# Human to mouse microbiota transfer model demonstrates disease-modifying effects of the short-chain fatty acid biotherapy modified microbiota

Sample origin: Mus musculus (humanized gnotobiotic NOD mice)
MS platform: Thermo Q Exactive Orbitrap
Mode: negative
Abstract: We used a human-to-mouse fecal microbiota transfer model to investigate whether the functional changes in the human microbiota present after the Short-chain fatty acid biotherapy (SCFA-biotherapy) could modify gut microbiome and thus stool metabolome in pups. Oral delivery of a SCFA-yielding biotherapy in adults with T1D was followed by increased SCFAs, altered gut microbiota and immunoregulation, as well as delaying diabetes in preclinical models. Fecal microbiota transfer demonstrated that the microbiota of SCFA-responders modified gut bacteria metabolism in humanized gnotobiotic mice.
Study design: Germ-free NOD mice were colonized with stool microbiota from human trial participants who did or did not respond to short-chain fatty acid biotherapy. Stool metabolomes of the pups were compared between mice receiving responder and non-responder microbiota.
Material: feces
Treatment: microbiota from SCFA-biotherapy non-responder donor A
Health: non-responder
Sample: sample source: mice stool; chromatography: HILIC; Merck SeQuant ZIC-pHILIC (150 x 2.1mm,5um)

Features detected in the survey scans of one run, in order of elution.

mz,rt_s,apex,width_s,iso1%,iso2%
137.0607,365,4.2e5,34,-,-
116.9070,365,3.0e5,33,-,-
141.0557,365,2.6e5,49,-,-
281.1146,365,2.5e5,33,-,-
436.2828,365,2.2e5,33,-,-
265.0914,366,4.8e5,26,-,-
242.0666,366,4.8e5,60,-,-
313.0922,366,4.0e5,52,-,-
338.1241,366,3.1e5,47,-,-
101.0243,366,2.8e5,37,-,-
121.0580,366,2.5e5,5,-,-
404.1939,366,2.4e5,7,-,-
392.0985,366,2.1e5,9,-,-
144.0453,367,4.4e5,27,-,-
324.0804,367,3.4e5,52,-,-
118.9040,367,3.2e5,27,-,-
291.0493,367,2.7e5,86,-,-
382.1617,367,2.5e5,23,-,-
252.0601,367,2.5e5,10,-,-
248.0575,367,2.2e5,21,-,-
383.1275,368,2.5e5,32,-,-
113.0013,368,1.1e6,3,-,-
206.0462,368,2.4e5,26,-,-
146.0246,368,2.1e5,11,-,-
150.0196,369,2.2e5,29,-,-
200.0565,369,2.1e5,23,-,-
298.0928,370,2.7e5,35,-,-
211.0718,370,2.4e5,29,-,-
359.1256,370,2.1e5,7,-,-
112.9694,371,7.7e5,6,-,-
367.2485,375,2.3e5,42,-,-
491.3661,375,2.2e5,23,-,-
250.6591,376,2.2e5,25,-,-
254.0540,377,6.4e5,66,-,-
193.0173,377,2.0e5,23,-,-
247.0823,378,3.2e5,35,-,-
138.0196,379,2.3e5,53,-,-
91.0219,380,9.1e5,39,-,-
194.0490,380,5.5e5,49,-,-
113.0029,380,5.1e5,4,-,-
113.0162,382,2.1e5,22,-,-
188.0928,383,2.9e5,54,-,-
290.1361,384,2.4e6,49,16,-
581.2781,384,3.4e5,43,-,-
130.0872,385,2.9e5,25,-,-
453.2809,385,2.4e5,51,-,-
116.0716,385,2.3e5,65,-,-
122.9675,386,4.8e5,91,-,-
290.6375,387,9.9e5,39,-,-
100.9855,389,2.4e6,142,-,-
144.9753,390,1.1e6,134,-,-
565.2832,393,2.5e5,34,-,-
282.6400,395,8.6e5,36,-,-
106.0410,396,1.1e6,6,-,-
106.0410,404,7.3e5,4,-,-
228.9317,409,2.6e5,64,-,-
184.9678,410,3.9e5,74,-,-
424.2469,413,3.4e5,45,-,-
162.9600,413,2.0e5,68,-,-
87.0450,415,7.6e5,46,-,-
376.9971,415,6.2e5,28,18,-
245.5647,418,3.9e5,20,-,-
188.9392,419,5.0e5,65,-,-
94.9805,426,1.5e6,63,-,-
516.2855,430,4.7e5,22,-,-
166.9573,430,3.6e5,112,-,-
108.9961,431,4.5e5,78,-,-
135.9709,432,7.4e5,44,-,-
515.2881,435,1.5e6,28,-,-
324.1298,435,2.4e5,5,-,-
313.1080,436,3.6e5,32,-,-
205.1597,436,2.1e5,17,-,-
515.3284,437,2.9e5,25,-,-
234.6110,440,2.7e5,9,-,-
159.0298,441,2.0e5,93,-,-
283.1200,442,4.9e5,16,-,-
221.1546,442,3.2e5,46,-,-
94.9805,443,1.6e6,5,-,-
109.0406,443,8.3e5,4,-,-
145.0513,443,6.5e5,4,-,-
283.1138,443,5.9e5,14,36,-
133.0518,443,4.1e5,5,-,-
163.0619,443,3.3e5,6,-,-
123.0563,443,3.2e5,7,-,-
157.0508,443,2.7e5,13,-,-
159.0668,443,2.4e5,14,-,-
161.0820,443,2.1e5,13,-,-
241.1339,443,2.1e5,15,-,-
283.1886,444,3.6e5,14,-,-
227.2015,445,1.7e6,51,-,-
267.0297,445,4.9e5,21,-,-
392.0980,445,3.0e5,9,-,-
524.3506,445,2.0e5,22,-,-
143.1076,446,7.7e5,30,-,-
299.0560,446,4.4e5,10,-,-
205.7135,446,2.6e5,8,-,-
232.0282,446,2.2e5,12,-,-
94.9804,447,1.5e6,4,-,-
589.3024,447,6.4e5,13,-,-
316.1350,447,4.3e5,5,-,-
567.3456,447,2.5e5,7,-,-
281.1298,448,1.6e6,18,-,-
315.0986,448,6.4e5,11,-,-
283.1788,448,6.1e5,14,-,-
130.9310,448,3.4e5,8,-,-
486.3307,448,3.3e5,13,-,-
157.1232,449,5.8e5,26,-,-
282.1038,449,4.7e5,5,-,-
116.9344,450,1.7e6,9,-,-
264.1384,450,1.7e6,6,41,-
283.0967,450,1.4e6,6,-,-
214.0940,450,1.4e6,5,-,-
204.0913,450,1.0e6,5,-,-
288.6198,450,9.8e5,4,-,-
232.0594,450,9.7e5,5,-,-
256.0646,450,8.6e5,4,-,-
324.1250,450,7.4e5,10,-,-
273.1707,450,6.4e5,4,-,-
410.2896,450,6.3e5,4,-,-
300.1928,450,6.2e5,4,-,-
137.0242,450,5.8e5,9,-,-
409.1910,450,5.8e5,5,-,-
91.0219,450,5.3e5,8,-,-
381.1915,450,5.1e5,8,-,-
180.0383,450,5.0e5,9,-,-
327.2168,450,5.0e5,7,-,-
301.1438,450,4.6e5,11,-,-
583.2914,450,4.6e5,17,-,-
313.0929,450,4.5e5,6,-,-
283.6643,450,3.5e5,4,-,-
287.0229,450,3.5e5,10,-,-
114.0559,450,3.2e5,63,-,-
109.0293,450,2.9e5,6,-,-
471.2412,451,2.2e6,5,-,-
131.0712,451,8.9e5,5,-,-
409.2230,451,8.6e5,5,-,-
563.3210,451,8.0e5,6,-,-
317.6405,451,7.4e5,15,50,-
292.9971,451,6.8e5,9,-,-
329.2333,451,6.7e5,5,-,-
411.2379,451,6.6e5,5,-,-
425.2887,451,6.3e5,5,-,-
221.0125,451,5.4e5,8,-,-
383.2068,451,5.1e5,5,-,-
256.1399,451,4.8e5,7,-,-
129.0919,451,4.8e5,6,-,-
152.0715,451,4.6e5,7,-,-
92.0653,451,3.9e5,5,-,-
225.0880,451,3.8e5,7,-,-
211.0715,451,2.8e5,7,-,-
403.0967,452,1.9e6,6,-,-
94.9805,452,1.9e6,6,-,-
281.6323,452,9.0e5,8,-,-
274.0027,452,8.1e5,5,-,-
172.1058,452,4.4e5,6,-,-
298.0697,452,3.7e5,8,-,-
504.3394,453,8.7e5,7,-,-
295.1300,453,6.8e5,8,-,-
339.1354,453,6.3e5,5,-,-
199.1702,453,4.9e5,38,-,-
584.3558,454,1.7e6,5,-,-
485.3267,454,1.3e6,13,-,-
123.9019,455,1.7e6,15,-,-
154.0873,455,1.1e6,9,-,-
303.6248,456,2.3e6,6,-,-
231.5876,456,2.1e6,7,-,-
266.1274,456,2.1e6,7,-,-
188.0353,456,2.1e6,8,-,-
221.0831,456,1.9e6,3,-,-
170.0822,456,1.8e6,11,-,-
287.1287,456,1.7e6,6,-,-
229.0821,456,1.4e6,8,-,-
294.6016,457,2.4e6,6,-,-
171.0663,457,2.4e6,8,-,-
478.2937,457,2.4e6,6,-,-
231.1351,457,2.1e6,13,-,-
526.3655,457,2.1e6,8,-,-
96.9598,457,2.0e6,6,-,-
226.1086,457,1.6e6,7,-,-
143.0712,457,1.4e6,4,-,-
320.1131,457,1.3e6,10,-,-
265.0716,457,1.2e6,10,-,-
298.0940,457,1.2e6,11,-,-
250.1067,457,9.6e5,12,-,-
480.3089,458,2.5e6,6,-,-
214.0722,458,2.4e6,12,-,-
380.1341,458,2.4e6,6,-,-
125.0243,458,2.4e6,9,-,-
365.2331,458,2.4e6,5,-,-
334.0935,458,2.2e6,7,-,-
248.0575,458,2.2e6,5,-,-
128.0352,458,2.2e6,9,-,-
528.2625,458,2.1e6,6,-,-
294.1486,458,2.1e6,5,-,-
339.1561,458,2.1e6,9,-,-
256.0823,458,2.1e6,11,-,-
376.1035,458,2.0e6,7,-,-
318.0657,458,2.0e6,11,-,-
186.1137,458,1.9e6,9,-,-
293.1504,458,1.9e6,8,-,-
